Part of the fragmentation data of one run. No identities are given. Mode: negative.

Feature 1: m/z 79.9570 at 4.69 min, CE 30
m/z & relative abundance \\
79.9571 & 100 \\

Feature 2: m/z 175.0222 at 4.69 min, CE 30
m/z & relative abundance \\
131.0020 & 3 \\
130.9530 & 2 \\
114.9696 & 11 \\
72.9935 & 21 \\
68.9958 & 4 \\
59.0139 & 100 \\

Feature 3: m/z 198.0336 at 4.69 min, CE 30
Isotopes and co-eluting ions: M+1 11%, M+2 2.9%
m/z & relative abundance \\
154.0444 & 8 \\
150.9339 & 20 \\
120.0555 & 4 \\
112.0091 & 100 \\
111.0013 & 10 \\
97.9868 & 10 \\
96.9882 & 10 \\
57.9765 & 60 \\

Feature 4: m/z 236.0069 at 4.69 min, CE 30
m/z & relative abundance \\
218.9810 & 55 \\
154.0180 & 32 \\
94.9803 & 44 \\
61.9898 & 100 \\

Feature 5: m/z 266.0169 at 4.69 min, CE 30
m/z & relative abundance \\
124.0070 & 100 \\
123.6188 & 13 \\
79.9580 & 13 \\
61.9894 & 7 \\

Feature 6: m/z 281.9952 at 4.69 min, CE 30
m/z & relative abundance \\
154.0148 & 7 \\
130.0849 & 3 \\
124.0063 & 100 \\

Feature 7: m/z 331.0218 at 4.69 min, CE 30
m/z & relative abundance \\
248.9828 & 18 \\
154.0179 & 100 \\
124.0064 & 14 \\
79.9571 & 16 \\

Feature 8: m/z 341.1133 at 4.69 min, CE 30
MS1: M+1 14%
m/z & relative abundance \\
281.0900 & 100 \\
221.0792 & 27 \\
214.9802 & 17 \\
154.0165 & 30 \\
125.0093 & 33 \\
124.0083 & 53 \\

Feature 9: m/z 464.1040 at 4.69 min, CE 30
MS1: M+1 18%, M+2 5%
m/z & relative abundance \\
144.0290 & 3 \\
124.0072 & 100 \\
79.9570 & 5 \\

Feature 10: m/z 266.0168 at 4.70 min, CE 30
m/z & relative abundance \\
124.0048 & 100 \\
96.9602 & 7 \\
79.9576 & 15 \\

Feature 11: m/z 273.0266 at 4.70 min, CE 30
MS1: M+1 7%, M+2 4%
m/z & relative abundance \\
273.0294 & 100 \\
175.0636 & 4 \\
125.9998 & 3 \\
124.0060 & 2 \\
96.9587 & 21 \\
79.9561 & 2 \\
59.0162 & 1 \\

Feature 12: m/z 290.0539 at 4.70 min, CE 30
m/z & relative abundance \\
153.9947 & 22 \\
148.0434 & 87 \\
124.0068 & 100 \\
61.9902 & 42 \\
59.0128 & 14 \\

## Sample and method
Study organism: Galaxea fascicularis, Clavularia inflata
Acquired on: ABI Sciex 6600 TripleTOF
Time: 72 h
Method: HILIC, negative mode
Material: whole coral holobiont
Treatment: heat stress (33 °C)
Sample: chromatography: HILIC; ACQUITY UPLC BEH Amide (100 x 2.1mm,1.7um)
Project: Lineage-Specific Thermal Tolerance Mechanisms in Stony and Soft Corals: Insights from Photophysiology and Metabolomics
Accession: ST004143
